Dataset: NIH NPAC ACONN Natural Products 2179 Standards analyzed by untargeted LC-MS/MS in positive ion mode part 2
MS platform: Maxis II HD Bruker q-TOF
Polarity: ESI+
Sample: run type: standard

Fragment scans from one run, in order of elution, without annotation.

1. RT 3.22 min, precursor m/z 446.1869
{"mz": [95.087, 98.975, 107.085, 109.103, 116.987, 131.085, 134.997, 145.100, 147.001, 153.008, 176.990, 194.999, 207.004, 213.011, 215.179, 227.178, 255.005, 267.024, 285.033, 287.202, 377.322, 379.338], "intensity": [25, 95, 28, 25, 25, 14, 44, 13, 16, 14, 100, 94, 31, 31, 14, 24, 63, 18, 20, 15, 15, 17]}

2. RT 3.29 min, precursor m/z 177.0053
{"mz": [76.999, 86.004, 86.996, 87.995, 95.009, 96.006, 97.001, 97.996, 99.008, 104.014, 105.012, 107.001, 107.997, 108.996, 116.006, 117.004, 118.001, 118.991, 125.010, 126.009, 146.009, 147.007], "intensity": [5, 29, 10, 11, 100, 34, 9, 4, 3, 53, 11, 3, 5, 7, 32, 19, 14, 4, 16, 14, 7, 11]}

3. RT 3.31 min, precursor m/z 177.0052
{"mz": [76.999, 77.984, 78.985, 78.999, 86.003, 86.994, 87.997, 95.009, 96.006, 97.004, 97.998, 104.014, 105.012, 106.011, 108.995, 116.006, 117.005, 118.000, 125.011, 126.010, 146.007, 147.006], "intensity": [4, 4, 3, 4, 28, 11, 6, 100, 29, 7, 3, 51, 11, 4, 4, 16, 15, 10, 10, 9, 2, 6]}

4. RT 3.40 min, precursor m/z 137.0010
{"mz": [69.989, 74.959, 77.000, 77.987, 79.023, 80.011, 86.005, 86.992, 87.929, 95.009, 95.114, 95.998, 96.028, 96.988, 97.004, 99.005, 102.953, 104.013, 107.003, 116.005, 116.995, 125.011], "intensity": [4, 5, 15, 23, 3, 6, 19, 87, 10, 100, 3, 74, 5, 6, 15, 12, 5, 59, 3, 10, 5, 9]}

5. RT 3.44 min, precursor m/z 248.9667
{"mz": [75.946, 87.905, 92.898, 110.909, 118.083, 135.929, 143.010, 145.006, 153.046, 155.890, 159.008, 161.002, 168.920, 170.913, 170.991, 171.902, 173.902, 186.926, 188.881, 188.925, 189.013, 206.937], "intensity": [10, 9, 26, 41, 13, 8, 24, 25, 13, 31, 25, 17, 8, 59, 10, 8, 85, 9, 9, 100, 9, 11]}

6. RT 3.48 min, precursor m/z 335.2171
{"mz": [90.947, 101.951, 119.960, 137.846, 137.971, 152.968, 153.991, 155.980, 157.069, 173.996, 178.912, 179.964, 181.894, 196.921, 197.975, 215.986, 257.978, 274.997, 275.113, 275.988, 291.884, 335.218], "intensity": [3, 46, 33, 2, 19, 7, 2, 26, 3, 6, 5, 11, 3, 3, 38, 34, 7, 2, 2, 3, 2, 100]}

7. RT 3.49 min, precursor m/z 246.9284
{"mz": [86.017, 90.903, 91.059, 103.036, 108.914, 118.911, 125.003, 126.925, 140.997, 143.011, 143.983, 153.894, 159.009, 168.917, 168.989, 171.904, 186.929, 187.005, 187.056, 189.916, 190.920, 204.939], "intensity": [3, 36, 4, 3, 9, 5, 14, 18, 15, 32, 8, 38, 70, 32, 12, 37, 100, 33, 4, 15, 4, 11]}

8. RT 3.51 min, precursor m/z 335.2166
{"mz": [101.949, 119.959, 132.962, 134.954, 137.970, 154.945, 155.981, 163.886, 173.990, 178.906, 179.964, 196.957, 197.976, 199.052, 200.956, 215.987, 216.991, 256.923, 257.956, 275.989, 306.913, 335.221], "intensity": [95, 86, 4, 7, 48, 4, 34, 5, 7, 8, 42, 7, 96, 5, 7, 100, 4, 4, 8, 16, 5, 39]}

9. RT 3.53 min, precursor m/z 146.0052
{"mz": [70.949, 71.956, 76.997, 77.984, 79.021, 86.001, 89.916, 90.946, 95.007, 96.000, 97.000, 104.014, 107.003, 114.987, 116.904, 117.910, 121.916, 125.014, 135.920, 136.918, 136.958, 137.946], "intensity": [25, 18, 56, 43, 13, 100, 21, 19, 63, 65, 23, 87, 23, 25, 13, 21, 26, 24, 32, 41, 13, 9]}

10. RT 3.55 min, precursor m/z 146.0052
{"mz": [70.954, 72.938, 86.002, 86.969, 86.993, 87.090, 88.002, 90.949, 95.009, 96.001, 104.015, 108.959, 111.959, 116.006, 116.911, 118.905, 118.922, 118.941, 132.920, 134.918, 137.928], "intensity": [10, 6, 23, 13, 54, 8, 8, 7, 100, 65, 51, 13, 20, 14, 19, 8, 9, 7, 9, 12, 10]}

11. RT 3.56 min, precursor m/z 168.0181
{"mz": [72.934, 74.955, 79.009, 87.020, 92.989, 95.007, 95.023, 99.012, 100.000, 101.006, 101.997, 102.996, 108.016, 109.009, 110.008, 117.021, 131.009, 134.958, 134.990, 137.013, 138.019, 139.022], "intensity": [6, 5, 5, 11, 7, 5, 8, 8, 100, 36, 38, 8, 78, 28, 27, 10, 10, 7, 5, 8, 26, 6]}

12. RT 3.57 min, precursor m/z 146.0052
{"mz": [70.958, 71.921, 72.933, 76.999, 77.984, 82.948, 86.003, 86.993, 88.971, 89.970, 90.949, 95.008, 95.998, 103.988, 104.014, 107.002, 116.911, 117.942, 125.015, 134.919, 134.949, 135.923], "intensity": [18, 8, 8, 15, 26, 8, 28, 47, 16, 8, 19, 100, 54, 9, 49, 9, 11, 9, 28, 17, 10, 9]}

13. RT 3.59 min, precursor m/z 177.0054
{"mz": [76.999, 77.988, 86.003, 86.061, 86.995, 87.985, 88.000, 91.055, 95.008, 96.006, 97.001, 104.014, 105.012, 108.995, 116.007, 117.005, 118.005, 120.982, 125.010, 126.006, 146.006, 147.003], "intensity": [5, 3, 40, 3, 19, 4, 5, 4, 100, 37, 3, 63, 16, 4, 25, 19, 7, 3, 10, 9, 7, 5]}

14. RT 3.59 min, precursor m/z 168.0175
{"mz": [78.997, 90.903, 90.947, 92.993, 93.975, 96.002, 99.010, 100.001, 101.003, 101.023, 101.999, 104.022, 108.017, 111.002, 113.007, 117.022, 119.012, 122.038, 138.018, 152.001, 155.956, 156.011], "intensity": [8, 8, 8, 11, 6, 7, 6, 71, 23, 6, 73, 6, 100, 27, 6, 7, 8, 6, 52, 11, 13, 10]}

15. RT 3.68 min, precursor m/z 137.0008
{"mz": [69.989, 76.997, 77.968, 77.988, 78.994, 86.002, 86.993, 87.988, 94.994, 95.010, 95.965, 95.999, 96.999, 99.006, 103.921, 104.014, 105.002, 108.008, 116.007, 118.988, 120.966, 125.013], "intensity": [4, 4, 6, 42, 4, 36, 100, 4, 12, 59, 4, 96, 10, 4, 7, 73, 7, 6, 38, 4, 7, 6]}

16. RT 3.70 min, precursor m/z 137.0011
{"mz": [76.996, 77.986, 80.014, 86.004, 86.992, 87.053, 87.085, 87.931, 87.997, 90.945, 95.009, 95.971, 95.999, 99.004, 101.093, 104.014, 105.013, 106.999, 108.002, 109.982, 116.007, 125.012], "intensity": [3, 26, 3, 23, 62, 5, 3, 7, 7, 4, 100, 3, 75, 5, 3, 56, 10, 4, 4, 4, 6, 10]}

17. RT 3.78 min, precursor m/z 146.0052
{"mz": [70.958, 71.926, 72.938, 77.985, 86.003, 86.992, 90.948, 95.009, 96.000, 98.949, 102.949, 104.014, 105.043, 113.026, 116.007, 116.906, 116.969, 121.930, 124.935, 125.014, 127.953, 134.925], "intensity": [9, 6, 14, 9, 29, 20, 13, 100, 10, 7, 8, 54, 6, 15, 10, 6, 10, 5, 4, 7, 5, 11]}

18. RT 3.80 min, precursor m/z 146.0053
{"mz": [72.938, 76.998, 77.987, 78.011, 86.005, 86.993, 89.940, 90.947, 91.056, 95.009, 96.000, 104.014, 106.929, 107.974, 108.960, 116.008, 116.981, 118.993, 132.949, 133.961, 134.925, 135.924], "intensity": [28, 9, 15, 6, 16, 31, 6, 6, 8, 100, 49, 57, 6, 8, 12, 10, 8, 5, 8, 7, 6, 6]}

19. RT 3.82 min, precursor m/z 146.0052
{"mz": [72.034, 72.936, 73.924, 73.937, 77.988, 85.999, 86.108, 86.994, 87.900, 90.949, 95.008, 96.000, 100.940, 103.957, 104.013, 104.108, 108.955, 118.907, 124.990, 134.918, 136.917], "intensity": [9, 29, 13, 15, 38, 13, 10, 100, 7, 51, 91, 57, 8, 16, 56, 7, 13, 12, 20, 13, 9]}

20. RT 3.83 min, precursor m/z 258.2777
{"mz": [71.952, 73.046, 93.957, 101.950, 119.962, 122.937, 131.068, 134.951, 137.970, 147.956, 152.952, 153.956, 155.983, 158.974, 165.884, 179.964, 182.951, 197.977, 214.102, 215.986, 216.927, 258.279], "intensity": [23, 7, 10, 100, 50, 11, 6, 9, 93, 9, 14, 6, 14, 6, 9, 18, 10, 32, 9, 49, 6, 51]}

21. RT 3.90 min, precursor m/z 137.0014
{"mz": [71.007, 74.973, 76.998, 77.988, 78.014, 78.976, 86.003, 86.992, 91.946, 91.985, 95.009, 95.998, 97.001, 97.992, 100.003, 100.995, 104.014, 105.015, 116.007, 118.015, 120.964, 126.967], "intensity": [4, 6, 4, 30, 3, 2, 12, 59, 6, 3, 100, 64, 3, 5, 2, 5, 51, 4, 4, 2, 3, 3]}

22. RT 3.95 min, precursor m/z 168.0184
{"mz": [87.021, 88.986, 92.987, 99.009, 100.001, 100.990, 101.004, 101.998, 102.969, 103.995, 108.017, 109.008, 110.007, 111.003, 117.020, 120.979, 138.020, 138.992, 139.994, 153.001, 155.026, 156.960], "intensity": [24, 10, 16, 8, 100, 25, 28, 94, 10, 13, 46, 53, 21, 41, 14, 10, 73, 32, 16, 15, 10, 8]}

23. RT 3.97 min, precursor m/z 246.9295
{"mz": [74.094, 90.904, 104.975, 108.915, 124.085, 125.002, 128.930, 143.013, 143.985, 153.894, 159.005, 166.948, 168.916, 168.987, 171.906, 171.974, 172.898, 186.927, 187.001, 189.913, 196.090, 204.938], "intensity": [7, 37, 4, 20, 12, 8, 4, 8, 17, 39, 14, 4, 63, 8, 100, 5, 9, 69, 20, 18, 5, 21]}

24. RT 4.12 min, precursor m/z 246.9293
{"mz": [90.904, 108.054, 108.916, 118.913, 120.918, 121.020, 124.081, 137.906, 143.011, 143.981, 153.894, 159.004, 168.921, 169.919, 171.905, 172.910, 181.977, 186.927, 187.002, 187.931, 189.916, 204.939], "intensity": [29, 6, 5, 5, 8, 6, 24, 6, 19, 6, 99, 13, 15, 5, 84, 16, 5, 100, 32, 7, 41, 13]}

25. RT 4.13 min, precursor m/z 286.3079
{"mz": [116.972, 152.974, 160.926, 170.906, 197.791, 199.078, 204.095, 218.058], "intensity": [72, 82, 100, 61, 54, 84, 41, 55]}

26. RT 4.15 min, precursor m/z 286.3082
{"mz": [95.082, 115.977, 128.901, 157.007, 161.000, 165.983, 203.879, 208.206, 268.296, 276.985, 286.312], "intensity": [10, 8, 10, 11, 11, 9, 9, 8, 7, 6, 100]}

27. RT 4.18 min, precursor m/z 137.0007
{"mz": [74.974, 76.998, 77.988, 86.992, 87.067, 95.009, 95.999, 97.005, 98.997, 102.951, 104.015, 119.915, 125.014], "intensity": [13, 14, 13, 24, 8, 51, 100, 11, 13, 9, 36, 8, 16]}

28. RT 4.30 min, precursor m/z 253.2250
{"mz": [70.041, 71.059, 92.895, 96.898, 103.054, 115.968, 129.954, 137.928, 139.929, 155.116, 155.900, 158.044, 164.938, 170.919, 173.099, 173.903, 188.929, 192.925, 210.928, 219.822, 229.917, 253.226], "intensity": [9, 15, 7, 7, 8, 6, 7, 20, 7, 9, 7, 6, 6, 30, 10, 11, 19, 15, 11, 6, 6, 100]}

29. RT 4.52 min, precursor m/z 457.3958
{"mz": [71.085, 118.120, 123.121, 128.070, 129.079, 131.993, 141.054, 146.080, 164.107, 164.961, 183.181, 202.182, 227.199, 240.196, 240.233, 241.234, 242.232, 292.066, 345.276, 358.153, 396.841, 457.402], "intensity": [3, 3, 3, 17, 6, 3, 3, 3, 3, 3, 3, 3, 5, 22, 100, 20, 4, 3, 10, 3, 5, 79]}

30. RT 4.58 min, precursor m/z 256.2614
{"mz": [79.023, 92.948, 114.907, 115.969, 116.972, 118.935, 118.965, 128.964, 133.954, 137.967, 139.922, 149.059, 149.943, 157.975, 158.949, 172.172, 178.949, 190.937, 191.926, 193.054, 210.007, 256.265], "intensity": [7, 8, 12, 10, 13, 9, 8, 8, 9, 11, 10, 7, 7, 17, 8, 18, 10, 11, 8, 7, 8, 100]}

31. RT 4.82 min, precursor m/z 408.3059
{"mz": [81.020, 94.027, 127.055, 129.114, 136.950, 137.082, 149.118, 150.089, 165.111, 175.993, 176.933, 178.120, 179.120, 206.133, 206.154, 221.175, 222.188, 250.175, 251.186, 289.157, 362.299, 366.923], "intensity": [6, 8, 6, 15, 5, 6, 10, 13, 7, 12, 7, 23, 5, 7, 11, 37, 11, 100, 14, 6, 17, 6]}

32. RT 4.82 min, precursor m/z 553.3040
{"mz": [79.019, 91.056, 147.116, 175.016, 223.067, 225.043, 228.159, 251.047, 252.052, 269.057, 285.012, 299.061, 307.110, 308.113, 363.173, 364.174, 418.155, 419.235, 420.243, 475.303, 476.303, 477.305], "intensity": [6, 3, 5, 6, 4, 8, 2, 100, 12, 5, 3, 8, 61, 9, 100, 18, 3, 48, 8, 27, 12, 2]}

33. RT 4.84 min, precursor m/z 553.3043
{"mz": [79.020, 117.878, 147.117, 223.059, 251.047, 252.055, 285.016, 299.061, 307.110, 308.112, 314.831, 355.076, 363.173, 364.179, 365.174, 412.673, 419.236, 420.162, 420.240, 437.239, 475.298, 476.298], "intensity": [8, 3, 4, 4, 99, 9, 4, 4, 76, 6, 3, 2, 100, 16, 3, 3, 66, 3, 10, 6, 37, 6]}

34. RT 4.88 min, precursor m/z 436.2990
{"mz": [79.022, 83.084, 95.010, 109.064, 135.083, 147.927, 156.939, 161.994, 177.114, 185.947, 189.891, 207.137, 248.161, 252.157, 253.162, 270.892, 298.889, 324.172, 359.309, 389.829], "intensity": [4, 3, 4, 3, 3, 3, 2, 3, 2, 4, 3, 10, 2, 100, 11, 2, 3, 7, 3, 3]}

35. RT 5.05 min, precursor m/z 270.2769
{"mz": [84.080, 88.074, 119.973, 126.128, 135.967, 142.966, 165.938, 270.280], "intensity": [3, 6, 5, 3, 3, 3, 2, 100]}

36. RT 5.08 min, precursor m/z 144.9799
{"mz": [98.947, 121.966, 122.972, 131.964, 134.998], "intensity": [18, 100, 6, 15, 6]}

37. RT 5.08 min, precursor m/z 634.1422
{"mz": [107.045, 109.098, 146.058, 146.910, 158.983, 175.091, 178.944, 196.971, 226.951, 228.041, 267.085, 280.264, 286.084, 298.265, 330.239, 360.085, 417.338, 425.121, 527.863, 529.229, 555.102, 597.465], "intensity": [38, 39, 35, 38, 46, 37, 43, 40, 34, 41, 100, 46, 34, 51, 35, 56, 37, 73, 37, 48, 35, 52]}

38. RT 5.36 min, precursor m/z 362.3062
{"mz": [70.037, 78.996, 79.021, 80.017, 81.017, 105.035, 114.948, 137.132, 137.927, 146.093, 153.959, 170.958, 174.954, 231.917, 236.870, 252.872, 257.894, 283.890, 284.291, 298.845, 298.881, 299.891], "intensity": [12, 6, 100, 10, 9, 7, 7, 5, 10, 7, 12, 14, 6, 6, 7, 10, 6, 8, 6, 8, 12, 7]}

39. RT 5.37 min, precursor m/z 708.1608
{"mz": [80.948, 91.055, 190.913, 223.067, 227.039, 239.182, 299.064, 301.069, 307.119, 345.017, 358.063, 361.017, 365.132, 373.099, 375.088, 388.247, 407.187, 432.095, 545.344, 601.466, 685.155, 694.387], "intensity": [40, 30, 40, 48, 100, 53, 36, 44, 33, 35, 73, 65, 37, 42, 33, 37, 29, 63, 39, 39, 35, 35]}

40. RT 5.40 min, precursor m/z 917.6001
{"mz": [83.049, 107.049, 149.059, 163.112, 164.116, 205.125, 219.175, 267.122, 415.177, 416.181, 471.240, 472.243, 527.304, 528.307, 563.231, 581.242, 583.361, 619.293, 637.301, 675.352, 693.365, 731.416], "intensity": [11, 20, 27, 100, 9, 10, 35, 10, 88, 21, 78, 20, 86, 27, 17, 26, 11, 10, 16, 14, 16, 16]}

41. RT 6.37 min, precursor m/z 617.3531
{"mz": [163.112, 203.109, 203.144, 205.130, 211.002, 219.175, 220.179, 278.088, 280.070, 306.080, 320.100, 333.069, 333.945, 335.068, 336.093, 336.126, 337.129, 388.157, 521.236, 522.227, 577.298, 590.833], "intensity": [6, 14, 13, 5, 4, 100, 6, 5, 8, 5, 5, 43, 6, 10, 8, 15, 4, 6, 36, 15, 5, 5]}

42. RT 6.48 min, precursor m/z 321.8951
{"mz": [103.951, 120.927, 122.943, 137.927, 147.924, 152.952, 153.958, 156.948, 163.952, 170.962, 185.950, 194.873, 221.885, 224.881, 228.893, 237.856, 252.871, 270.889, 280.871, 288.897, 298.882, 316.893], "intensity": [13, 14, 21, 21, 21, 97, 74, 10, 15, 50, 28, 15, 18, 13, 10, 11, 15, 62, 35, 59, 100, 19]}

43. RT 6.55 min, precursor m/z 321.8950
{"mz": [72.956, 120.925, 124.936, 137.927, 138.932, 152.949, 153.959, 156.946, 166.946, 170.960, 172.963, 185.950, 206.867, 252.881, 254.863, 254.888, 262.871, 270.888, 272.901, 288.897, 298.883, 316.894], "intensity": [11, 9, 9, 30, 12, 37, 83, 12, 22, 21, 10, 12, 9, 11, 10, 30, 10, 61, 10, 60, 100, 12]}

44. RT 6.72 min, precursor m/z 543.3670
{"mz": [152.953, 157.016, 161.013, 162.935, 180.946, 182.937, 208.975, 218.996, 222.992, 230.997, 234.955, 245.012, 249.014, 329.106, 331.096, 403.136, 421.150, 459.269, 459.770, 509.148, 511.149, 543.371], "intensity": [20, 10, 12, 19, 100, 33, 17, 21, 19, 19, 19, 12, 10, 32, 11, 11, 14, 10, 12, 21, 13, 100]}

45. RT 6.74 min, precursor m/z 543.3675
{"mz": [134.941, 138.935, 152.949, 162.934, 162.993, 180.921, 180.944, 182.939, 204.980, 220.972, 222.989, 230.997, 234.955, 234.998, 247.037, 261.041, 329.104, 331.105, 421.159, 459.271, 509.139, 543.376], "intensity": [22, 14, 22, 18, 15, 29, 69, 58, 15, 16, 14, 26, 23, 18, 14, 18, 32, 36, 24, 15, 19, 100]}

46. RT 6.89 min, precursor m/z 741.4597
{"mz": [147.117, 251.047, 307.108, 327.077, 328.083, 363.174, 383.140, 384.143, 439.206, 440.208, 495.267, 496.272, 497.274, 551.331, 552.337, 607.394, 608.398, 663.457, 664.459, 665.468, 685.438], "intensity": [5, 7, 6, 11, 3, 2, 30, 7, 52, 14, 76, 20, 2, 42, 12, 56, 18, 100, 35, 6, 5]}

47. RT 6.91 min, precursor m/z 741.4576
{"mz": [251.046, 307.112, 327.082, 328.083, 363.175, 383.143, 384.144, 439.204, 440.209, 495.269, 496.270, 497.279, 551.266, 551.329, 552.337, 607.394, 608.396, 609.398, 663.456, 664.464, 665.464, 685.444], "intensity": [7, 3, 21, 2, 2, 42, 9, 57, 17, 100, 21, 4, 2, 56, 11, 61, 15, 5, 98, 30, 5, 6]}

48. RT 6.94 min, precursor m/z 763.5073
{"mz": [101.070, 101.099, 102.074, 102.127, 156.988, 158.963, 184.893, 184.985, 226.956, 323.151, 385.749, 467.349, 664.340, 685.381, 685.440, 686.391, 686.449, 763.517], "intensity": [100, 3, 9, 35, 2, 4, 4, 2, 2, 3, 2, 2, 4, 4, 43, 3, 10, 5]}

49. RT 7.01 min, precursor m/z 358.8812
{"mz": [112.114, 152.950, 153.957, 156.924, 156.944, 163.967, 168.945, 170.964, 215.957, 220.883, 222.978, 244.872, 252.878, 254.871, 268.869, 270.891, 280.873, 287.114, 288.908, 298.881, 299.890, 316.895], "intensity": [13, 76, 15, 12, 39, 12, 15, 27, 13, 14, 13, 12, 31, 19, 27, 68, 45, 17, 28, 100, 13, 21]}

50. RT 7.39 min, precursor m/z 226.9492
{"mz": [90.976, 116.976, 118.971, 142.939, 158.962, 169.205, 212.102], "intensity": [100, 10, 15, 7, 21, 5, 5]}

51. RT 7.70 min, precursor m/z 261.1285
{"mz": [86.101, 105.069, 117.070, 124.936, 127.052, 132.048, 133.967, 137.061, 137.102, 149.060, 154.950, 155.952, 157.102, 160.087, 170.959, 171.001, 184.941, 189.001, 189.094, 192.862, 214.993], "intensity": [86, 100, 61, 62, 44, 34, 35, 38, 62, 64, 37, 47, 66, 61, 42, 50, 45, 60, 79, 61, 40]}

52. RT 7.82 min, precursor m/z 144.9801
{"mz": [80.936, 86.056, 90.933, 98.943, 116.969, 118.939, 121.966, 122.963, 128.145, 131.963], "intensity": [13, 4, 4, 10, 3, 5, 100, 4, 4, 45]}

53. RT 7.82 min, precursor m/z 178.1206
{"mz": [91.054, 92.056, 119.050, 134.955, 178.122], "intensity": [100, 6, 23, 2, 20]}

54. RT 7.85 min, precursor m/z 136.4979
{"mz": [74.938, 76.998, 77.987, 79.024, 86.004, 86.993, 87.107, 87.992, 90.946, 95.009, 95.999, 97.004, 98.877, 99.001, 104.014, 107.994, 113.022, 116.004, 125.010], "intensity": [2, 9, 12, 3, 25, 54, 2, 2, 5, 100, 64, 6, 2, 2, 65, 2, 3, 5, 2]}

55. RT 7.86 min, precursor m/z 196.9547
{"mz": [72.935, 76.930, 79.021, 94.942, 96.941, 110.958, 119.933, 120.942, 122.922, 134.957, 135.930, 139.925, 149.925, 150.952, 152.968, 153.967, 155.951, 156.942, 158.940, 168.961, 173.962, 174.915], "intensity": [8, 9, 22, 8, 15, 11, 16, 18, 8, 100, 8, 13, 14, 14, 49, 9, 22, 15, 8, 15, 11, 8]}

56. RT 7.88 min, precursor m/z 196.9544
{"mz": [79.019, 99.016, 101.950, 103.958, 108.953, 116.909, 118.924, 120.941, 125.005, 125.936, 134.932, 134.956, 139.924, 141.921, 144.938, 152.969, 155.951, 158.923, 166.946, 168.961, 173.909, 184.943], "intensity": [32, 10, 15, 15, 8, 9, 23, 20, 11, 16, 25, 100, 11, 17, 15, 36, 9, 8, 9, 21, 11, 11]}

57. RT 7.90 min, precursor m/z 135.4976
{"mz": [70.999, 71.926, 72.937, 76.997, 77.990, 83.998, 86.006, 86.993, 87.905, 87.923, 90.948, 91.949, 95.010, 95.979, 95.998, 99.057, 104.014, 105.003, 107.959, 107.994, 108.958, 119.913], "intensity": [8, 16, 59, 31, 25, 8, 10, 71, 8, 10, 100, 8, 99, 12, 57, 8, 88, 8, 18, 10, 11, 8]}

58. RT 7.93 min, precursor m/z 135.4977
{"mz": [71.005, 72.937, 76.994, 77.987, 86.003, 86.993, 87.905, 90.948, 95.010, 96.000, 100.990, 103.995, 104.015, 108.013, 108.958, 113.962, 115.078, 116.008, 116.909, 118.924, 123.987, 128.951], "intensity": [10, 38, 10, 40, 16, 68, 8, 55, 100, 78, 9, 8, 44, 7, 25, 9, 6, 22, 11, 11, 7, 6]}

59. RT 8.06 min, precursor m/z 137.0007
{"mz": [76.999, 77.987, 78.010, 78.981, 79.018, 86.003, 86.993, 87.930, 87.999, 95.009, 95.999, 97.002, 97.993, 99.000, 102.950, 104.015, 105.015, 108.007, 108.960, 116.005, 119.919, 125.011], "intensity": [3, 32, 4, 2, 2, 16, 68, 2, 7, 100, 46, 9, 3, 2, 4, 45, 3, 3, 2, 8, 2, 9]}

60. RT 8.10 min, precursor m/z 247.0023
{"mz": [90.904, 97.008, 99.004, 108.913, 109.977, 125.001, 140.995, 142.979, 143.011, 143.983, 153.893, 159.007, 160.013, 161.989, 168.918, 168.992, 171.905, 171.980, 186.928, 187.001, 189.915, 204.938], "intensity": [10, 7, 6, 5, 5, 20, 17, 3, 36, 35, 15, 100, 4, 5, 19, 32, 26, 6, 51, 59, 8, 10]}

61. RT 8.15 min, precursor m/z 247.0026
{"mz": [90.902, 99.004, 108.915, 109.979, 125.001, 125.958, 125.975, 127.989, 140.997, 143.012, 143.983, 153.895, 159.007, 168.918, 168.992, 171.880, 171.904, 171.980, 186.928, 187.002, 189.913, 204.938], "intensity": [15, 4, 13, 3, 25, 2, 6, 3, 27, 62, 46, 21, 100, 17, 33, 5, 28, 3, 42, 67, 9, 3]}

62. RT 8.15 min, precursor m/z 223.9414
{"mz": [72.934, 90.945, 118.926, 120.938, 121.998, 124.992, 125.966, 133.997, 134.957, 136.918, 137.011, 137.944, 142.978, 150.944, 151.922, 152.967, 153.957, 154.932, 154.995, 155.018, 162.977, 196.971], "intensity": [44, 54, 75, 20, 21, 20, 26, 38, 95, 21, 22, 24, 20, 50, 25, 100, 48, 20, 88, 25, 21, 24]}

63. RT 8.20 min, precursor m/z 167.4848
{"mz": [70.956, 72.937, 78.013, 79.021, 90.948, 100.001, 100.994, 101.998, 108.018, 109.008, 116.906, 120.942, 120.980, 123.992, 125.987, 134.919, 134.956, 138.016, 138.952, 150.950, 152.929, 152.966], "intensity": [22, 15, 17, 28, 34, 65, 32, 68, 23, 38, 18, 16, 13, 22, 11, 48, 100, 10, 11, 11, 17, 56]}
